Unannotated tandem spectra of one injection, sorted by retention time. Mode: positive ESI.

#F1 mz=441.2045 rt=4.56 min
strong, > 10 %: m/z 439.2279; 441.2091
weak, ≤ 10 %: m/z 124.0484; 167.0750; 195.1025; 208.0834; 221.1271; 222.1019; 237.0797; 249.0129; 291.1253; 327.1281; 356.6967; 382.0977; 385.8653; 389.2232; 405.2705; 421.2957

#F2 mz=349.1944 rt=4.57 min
strong, > 10 %: m/z 125.0969; 195.0441; 255.1370; 333.2054; 347.1920; 349.1993
weak, ≤ 10 %: m/z 153.8290; 174.9876; 214.9699; 219.0601; 262.8274; 289.1774; 300.2649; 303.2314; 319.1105; 322.7081; 327.0634; 331.2377

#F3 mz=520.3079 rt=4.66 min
strong, > 10 %: m/z 122.8320; 210.0950; 221.0677; 267.1689; 281.1443; 327.1963; 351.2404; 417.1589; 419.2103; 443.2132; 475.1321; 475.1668; 500.9984; 501.2768; 507.5060; 517.3071; 518.2745; 518.3269

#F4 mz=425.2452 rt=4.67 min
strong, > 10 %: m/z 95.0861; 99.9006; 140.0632; 143.1017; 145.1015; 158.0092; 188.0475; 208.0719; 231.1594; 235.1376; 254.1238; 318.1476; 349.8246; 367.2044; 403.1041; 423.1929; 423.2376; 423.2834

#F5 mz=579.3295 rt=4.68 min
strong, > 10 %: m/z 157.1023; 165.0845; 191.1003; 206.0813; 209.1298; 213.1498; 261.1425; 351.1288; 366.1487; 486.8923; 499.3473; 507.3046; 531.6042; 532.6005; 549.5217; 562.2955; 563.4571; 577.3307

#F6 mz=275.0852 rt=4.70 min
strong, > 10 %: m/z 105.0726; 154.9913; 163.0272; 168.1108; 195.1664; 210.0345; 211.9861; 221.0737; 233.1002; 236.1336; 239.0543; 256.0693; 257.0831; 257.2446; 261.1939; 265.2595; 273.1633; 275.0859

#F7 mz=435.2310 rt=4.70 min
strong, > 10 %: m/z 125.0981; 225.0780; 225.1169; 226.0807; 245.1373; 261.1071; 275.2123; 291.1890; 301.1898; 351.1734; 377.2285; 397.2185; 410.7365; 415.2355; 432.2450; 433.2211; 433.2571; 433.3052

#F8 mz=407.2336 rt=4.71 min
strong, > 10 %: m/z 121.1438; 139.0779; 149.0917; 162.1136; 185.1167; 210.0692; 227.0562; 238.1781; 250.1007; 261.1135; 279.1223; 307.1884; 317.1897; 333.2075; 345.1311; 363.1100; 405.2243; 407.2337

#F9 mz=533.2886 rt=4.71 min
strong, > 10 %: m/z 167.0724; 181.0528; 207.1312; 222.0811; 227.9087; 264.2037; 267.1169; 291.1335; 299.1484; 302.1266; 321.1046; 349.2143; 417.1469; 419.2390; 424.1847; 444.2322; 488.1359; 514.2678

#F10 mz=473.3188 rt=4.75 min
strong, > 10 %: m/z 97.0702; 101.0598; 107.0795; 146.0982; 153.0252; 161.0965; 199.1432; 239.1713; 267.1536; 294.1913; 379.2620; 419.1535; 437.1751; 437.3060; 453.2085; 455.3081; 471.1888; 471.3114

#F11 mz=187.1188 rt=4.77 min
strong, > 10 %: m/z 116.0052; 127.9918; 141.0943; 152.9488; 156.0661; 163.1186; 169.1083; 187.1201

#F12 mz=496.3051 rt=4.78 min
strong, > 10 %: m/z 151.1082; 154.0931; 187.0987; 191.0699; 227.1430; 259.0942; 281.1410; 285.1809; 397.1279; 400.1839; 407.1982; 421.2503; 461.2134; 461.3391; 463.1732; 475.3206; 493.2191; 494.2834

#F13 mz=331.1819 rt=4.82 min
strong, > 10 %: m/z 131.0886; 149.0553; 177.0880; 189.1244; 190.1166; 195.0942; 201.0521; 261.1103; 268.2177; 270.0757; 278.2187; 279.1490; 289.0656; 293.2157; 294.2083; 313.2144; 321.1332; 329.1652

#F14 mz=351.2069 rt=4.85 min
strong, > 10 %: m/z 124.0792; 187.1286; 189.0692; 190.1602; 221.1534; 253.1345; 258.8955; 283.1200; 288.2368; 295.7291; 315.2038; 320.1811; 330.8171; 331.1575; 331.2119; 333.9887; 334.2434; 349.2325

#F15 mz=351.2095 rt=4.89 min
strong, > 10 %: m/z 141.1014; 178.0788; 193.0808; 223.0965; 229.1271; 235.1008; 239.0234; 253.1346; 289.1703; 305.1717; 313.1437; 349.1248; 349.1964; 349.2361; 351.2139
weak, ≤ 10 %: m/z 235.1374; 241.8566; 278.0923

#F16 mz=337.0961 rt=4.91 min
strong, > 10 %: m/z 120.9444; 125.0678; 151.0764; 165.0716; 171.1123; 193.0974; 201.0829; 209.1267; 223.0905; 225.1465; 237.0886; 267.1069; 295.1270; 298.1609; 317.7604; 333.9997; 335.1726; 335.2172

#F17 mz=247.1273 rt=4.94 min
strong, > 10 %: m/z 90.0122; 135.0522; 168.0796; 176.1001; 187.1449; 192.1194; 195.2273; 206.0267; 210.0227; 216.0799; 221.1948; 230.1253; 245.0926; 245.1798; 247.1312
weak, ≤ 10 %: m/z 225.2151

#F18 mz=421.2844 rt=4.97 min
strong, > 10 %: m/z 127.1534; 154.0907; 204.8174; 231.1170; 234.1589; 239.1374; 241.1453; 246.7659; 247.1381; 255.1338; 281.0911; 295.1923; 337.6950; 382.2337; 397.2035; 401.2268; 419.2349; 419.2690

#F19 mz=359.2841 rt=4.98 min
strong, > 10 %: m/z 123.0814; 125.0679; 134.0862; 163.0805; 203.0976; 226.2155; 226.2475; 228.2212; 232.0710; 247.1328; 250.0911; 262.1017; 302.1334; 317.1895; 318.1651; 332.1654; 335.1430; 350.1520

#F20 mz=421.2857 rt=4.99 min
strong, > 10 %: m/z 141.9681; 165.0972; 168.1107; 173.0759; 179.0976; 217.2168; 231.9649; 272.1565; 332.2307; 335.1831; 351.2106; 353.0108; 354.0774; 373.1974; 386.2482; 419.2117; 419.2857; 421.2863

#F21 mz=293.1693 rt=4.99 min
strong, > 10 %: m/z 123.0351; 155.1127; 158.0966; 161.0004; 166.0936; 181.0875; 199.0195; 200.1161; 205.0909; 235.1344; 242.1043; 252.8054; 254.2918; 271.0216; 274.2126; 276.2024; 291.1525; 291.2386

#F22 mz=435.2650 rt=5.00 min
strong, > 10 %: m/z 97.0661; 132.0907; 233.0665; 242.2139; 244.1089; 256.2251; 272.1300; 283.0262; 295.1714; 299.2134; 383.8382; 415.2582; 417.2562; 420.1478; 432.2031; 432.2776; 433.2411; 433.2688

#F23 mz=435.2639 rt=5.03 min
strong, > 10 %: m/z 153.8042; 171.1593; 179.0976; 210.9296; 232.9846; 233.1123; 251.0017; 251.1278; 258.0563; 261.0941; 297.2442; 313.7922; 365.2312; 388.6852; 389.6590; 399.2368; 405.7256; 433.2491

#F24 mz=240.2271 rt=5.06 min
strong, > 10 %: m/z 91.0577; 105.0345; 129.0162; 163.0729; 163.0932; 188.0829; 198.0184; 200.0457; 219.1749; 233.0545; 238.2148; 240.2268

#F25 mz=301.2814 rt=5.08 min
strong, > 10 %: m/z 87.0905; 121.1064; 137.0592; 149.0696; 171.0962; 195.1078; 226.2109; 240.2332; 241.2347; 263.0336; 267.1882; 281.1842; 283.2674; 284.2598; 286.0916; 293.1608; 299.1827; 301.2831

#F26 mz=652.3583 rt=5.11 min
strong, > 10 %: m/z 179.8361; 199.0981; 227.0499; 289.1838; 337.1074; 338.1008; 339.8671; 366.1503; 385.2043; 399.1731; 417.2377; 590.3457; 593.3042; 628.2949; 649.2684; 650.3594; 650.6567; 652.3636

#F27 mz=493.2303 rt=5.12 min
strong, > 10 %: m/z 95.0472; 113.0594; 136.1059; 141.0920; 147.8862; 183.0697; 223.0937; 275.1529; 307.1465; 313.2073; 331.2267; 353.1867; 457.3236; 474.2347; 476.1394; 477.2910; 491.2684; 491.3146

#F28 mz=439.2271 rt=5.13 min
strong, > 10 %: m/z 107.9669; 129.9040; 153.0892; 185.1058; 187.9901; 251.0711; 267.1169; 269.1931; 283.9179; 323.1515; 327.2000; 401.3357; 425.2552; 432.2739; 436.2142; 436.2890; 437.3040; 439.2308

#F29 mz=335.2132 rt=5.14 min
strong, > 10 %: m/z 143.0564; 152.8160; 171.1073; 225.1437; 229.0941; 245.0710; 279.2354; 291.1674; 293.1201; 293.2462; 298.1474; 304.1400; 309.3585; 314.9250; 317.2818; 333.1656; 333.2031; 335.2173

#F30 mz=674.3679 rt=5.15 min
strong, > 10 %: m/z 175.0849; 190.0918; 211.1523; 259.0912; 267.0844; 365.1351; 447.2367; 499.2404; 587.0959; 618.8173; 627.3877; 654.8117; 666.1367; 670.7423; 672.2505; 672.3760; 672.8368; 674.3740

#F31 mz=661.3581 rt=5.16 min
strong, > 10 %: m/z 153.0547; 178.9299; 182.0853; 195.0968; 209.0750; 309.1800; 391.2558; 463.2077; 469.2588; 525.0026; 566.8254; 624.5990; 627.8664; 628.3253; 631.8376; 649.7487; 658.2746; 661.3516

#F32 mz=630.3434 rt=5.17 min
strong, > 10 %: m/z 171.1377; 184.0727; 297.2372; 299.1448; 348.1957; 358.2619; 391.2281; 453.9542; 457.2638; 547.7498; 564.3074; 586.3195; 604.0769; 613.3137; 619.6937; 627.3312; 628.3925; 630.3478

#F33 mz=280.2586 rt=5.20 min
strong, > 10 %: m/z 95.0491; 106.0767; 107.9607; 110.0721; 125.0590; 131.0680; 133.0993; 165.0947; 195.1385; 206.9793; 237.1347; 239.7995; 250.2513; 278.1833; 278.2075; 278.2450
weak, ≤ 10 %: m/z 165.1382; 245.1738

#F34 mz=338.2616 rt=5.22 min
strong, > 10 %: m/z 121.1065; 124.0416; 171.0734; 189.1079; 193.1251; 201.1706; 204.9880; 239.9444; 249.2169; 251.1656; 265.9990; 267.1624; 287.0757; 290.2348; 293.2094; 319.1956; 335.6789; 336.2079

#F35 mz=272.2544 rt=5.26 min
strong, > 10 %: m/z 224.2388; 225.2411; 241.7514; 254.2472; 255.2462
weak, ≤ 10 %: m/z 90.0331; 109.0990; 111.1166; 151.1107; 169.1187; 170.1920; 183.1651; 211.2072; 215.1361; 237.1868; 253.9841; 254.0697; 255.1209

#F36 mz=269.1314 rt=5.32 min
strong, > 10 %: m/z 121.1022; 129.1383; 163.0729; 180.9911; 183.1100; 195.1330; 200.1049; 205.1223; 226.1692; 227.9778; 233.1488; 244.0843; 244.1310; 253.0968; 256.1234; 267.1055; 267.1511

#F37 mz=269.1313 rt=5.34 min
strong, > 10 %: m/z 115.9989; 143.0803; 177.0923; 203.0695; 209.1155; 219.2281; 235.0981; 237.1871; 250.1796; 254.2096; 255.1784; 266.9642; 267.0228; 267.1194; 267.1590

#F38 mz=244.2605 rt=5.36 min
strong, > 10 %: m/z 123.0926; 135.0491; 146.8449; 154.9691; 182.1284; 183.1397; 197.0981; 198.7614; 203.1857; 226.1693; 226.2561; 233.8179; 242.2841; 244.2625
weak, ≤ 10 %: m/z 221.0886

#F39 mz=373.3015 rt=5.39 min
strong, > 10 %: m/z 118.0877; 135.1163; 163.0833; 173.1286; 226.2158; 227.2244; 263.1278; 278.9000; 289.2013; 331.7018; 332.1515; 337.1689; 338.2699; 355.1725; 355.2025; 356.2085; 371.3470; 373.3042

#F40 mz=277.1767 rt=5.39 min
strong, > 10 %: m/z 121.0301; 123.1148; 132.9204; 151.1476; 152.1477; 158.1069; 160.8744; 173.1391; 184.9761; 210.9473; 235.1684; 251.0809; 259.0979; 264.0973; 265.7820; 275.1169; 275.1631; 277.1750

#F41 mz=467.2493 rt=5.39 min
strong, > 10 %: m/z 107.9443; 134.0910; 171.1387; 212.0733; 261.1129; 289.1810; 309.0614; 325.1909; 353.1348; 356.2047; 365.1937; 368.1245; 407.2713; 420.2712; 447.2584; 448.0627; 465.2472; 467.2512

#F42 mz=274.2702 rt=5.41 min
strong, > 10 %: m/z 99.1164; 109.0992; 111.1188; 193.2001; 197.0200; 203.1757; 224.1237; 225.1111; 239.2016; 247.0508; 252.2080; 254.2256; 256.2597; 257.2700; 258.2559; 261.1684; 272.3145; 274.2698

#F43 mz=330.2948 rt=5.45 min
strong, > 10 %: m/z 112.0290; 120.8416; 123.1173; 207.1397; 211.2081; 262.2498; 264.2678; 277.2466; 293.2632; 294.2773; 295.2796; 296.2053; 311.2248; 312.2864
weak, ≤ 10 %: m/z 233.0758; 243.0591; 296.2532; 311.1183

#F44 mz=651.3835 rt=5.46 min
strong, > 10 %: m/z 93.0917; 152.0590; 159.1194; 311.1498; 313.1402; 325.1760; 337.1025; 365.1362; 447.9482; 648.3252; 649.4062; 651.3930
weak, ≤ 10 %: m/z 127.1062; 202.9672; 261.0394; 273.1063; 367.1317; 416.2366

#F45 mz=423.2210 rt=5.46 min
strong, > 10 %: m/z 149.1353; 171.1332; 171.1529; 222.9212; 272.0843; 293.1507; 320.0994; 328.6957; 363.1724; 389.1993; 412.2365; 412.7367; 416.1148; 421.1196; 421.2281; 421.2497; 421.2610; 423.2258

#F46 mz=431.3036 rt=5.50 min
strong, > 10 %: m/z 254.2471; 255.2499; 298.2732; 431.3075
weak, ≤ 10 %: m/z 79.0014; 88.0646; 109.1051; 114.8461; 182.2274; 183.0613; 195.0632; 202.0775; 218.0446; 218.2298; 226.9598; 235.2990; 256.2519; 389.2185

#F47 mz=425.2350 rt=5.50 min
strong, > 10 %: m/z 121.0998; 193.1636; 200.0765; 228.1428; 237.1436; 254.1107; 270.1144; 296.1947; 301.0305; 313.6966; 370.1656; 404.1871; 405.2659; 414.7512; 422.2268; 422.7218; 423.2290; 423.7291

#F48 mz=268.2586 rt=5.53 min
strong, > 10 %: m/z 119.9550; 121.1044; 125.0613; 131.0430; 131.1022; 135.0837; 151.1107; 160.9853; 197.0785; 224.2427; 233.1822; 235.2017; 238.2548; 240.1110; 247.2320; 248.2313; 268.2614
weak, ≤ 10 %: m/z 123.1168

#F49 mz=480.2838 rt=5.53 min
strong, > 10 %: m/z 107.1289; 207.1054; 233.0850; 246.1129; 321.2115; 375.1920; 385.2398; 417.2729; 421.1852; 445.2438; 459.2836; 461.7310; 473.9486; 477.2396; 477.3089; 478.1698; 478.2474; 478.6791

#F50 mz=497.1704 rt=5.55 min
strong, > 10 %: m/z 120.0924; 171.1074; 192.0233; 197.1261; 207.1400; 207.1772; 221.1005; 251.1628; 307.2060; 339.1965; 350.0444; 350.1562; 402.8766; 464.2882; 471.7071; 480.3357; 491.2061; 495.3349

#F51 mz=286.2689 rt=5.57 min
strong, > 10 %: m/z 95.0744; 95.0880; 116.0181; 144.1032; 152.9488; 172.0144; 197.0505; 202.8594; 207.2085; 209.1901; 211.7977; 217.0760; 247.1004; 260.7758; 267.9111; 268.2628; 268.2955; 269.2613

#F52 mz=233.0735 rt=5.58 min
strong, > 10 %: m/z 152.9783; 193.1417; 193.9724; 195.1746; 212.1020; 231.0867

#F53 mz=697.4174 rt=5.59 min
strong, > 10 %: m/z 110.0950; 125.0944; 177.1133; 272.8300; 281.0675; 296.1367; 357.2642; 381.2185; 393.3450; 464.2533; 470.2379; 491.3137; 509.3199; 555.7068; 557.2139; 666.8814; 677.0145; 677.3823

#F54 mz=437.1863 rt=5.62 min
strong, > 10 %: m/z 437.1920
weak, ≤ 10 %: m/z 150.0531; 183.0992; 190.1356; 207.1053; 210.0517; 251.0930; 259.1775; 291.2318; 294.8810; 295.1853; 367.9940; 370.6754; 401.3553; 432.2902; 435.2139; 435.2241; 435.2595

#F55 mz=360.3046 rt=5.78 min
strong, > 10 %: m/z 126.8952; 163.0804; 201.1506; 204.0773; 231.0532; 232.8903; 255.2320; 256.2378; 271.7427; 286.0983; 307.2612; 321.2326; 333.7014; 342.2342; 342.3078; 343.2501; 343.8747; 358.2240

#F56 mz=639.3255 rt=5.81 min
strong, > 10 %: m/z 136.0755; 282.2767; 288.9232; 337.1022; 338.1022; 399.1890; 432.3191; 465.1414; 489.4644; 517.5812; 611.9882; 614.0087; 619.8422; 620.3676; 636.3630; 636.8652; 637.3560; 639.3284

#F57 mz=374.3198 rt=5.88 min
strong, > 10 %: m/z 105.0338; 111.0746; 122.1602; 137.1411; 143.9935; 149.0598; 166.0167; 177.0843; 194.7995; 213.1120; 242.2035; 245.2206; 254.2475; 255.2311; 256.2393; 263.1630; 267.1624; 296.9560

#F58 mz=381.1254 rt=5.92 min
strong, > 10 %: m/z 142.9397; 182.1041; 303.2000; 311.1256; 313.1262; 358.1641; 361.2746; 366.2323; 381.1265
weak, ≤ 10 %: m/z 123.0859; 147.1151; 150.0727; 225.0004; 250.1699; 292.0477; 346.2153; 363.2559; 379.2393

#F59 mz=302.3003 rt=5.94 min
strong, > 10 %: m/z 79.0016; 121.0671; 139.0732; 147.0886; 201.1593; 207.0997; 254.2856; 255.2878; 266.2924; 267.2991; 275.2750; 282.2836; 283.1906; 284.1695; 284.2938; 285.2941; 285.2996; 286.3007

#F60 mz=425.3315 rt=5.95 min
strong, > 10 %: m/z 131.0794; 136.9298; 161.1697; 207.0625; 236.2101; 248.1341; 295.1889; 302.1682; 306.2774; 307.2835; 311.1249; 323.1179; 328.8510; 336.1897; 346.1285; 364.1489; 385.1929; 425.3361

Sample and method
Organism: Homo sapiens
Acquired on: maXis
Preparation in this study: Moist swabs (50% ethanol), extracted in ethanol-water (1:1); reverse-phase C18 LC, ESI positive, Bruker maXis Impact MS/MS.
Method: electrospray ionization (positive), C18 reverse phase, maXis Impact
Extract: ethanol-water (1:1)
Clinical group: healthy
Material: skin swab
Data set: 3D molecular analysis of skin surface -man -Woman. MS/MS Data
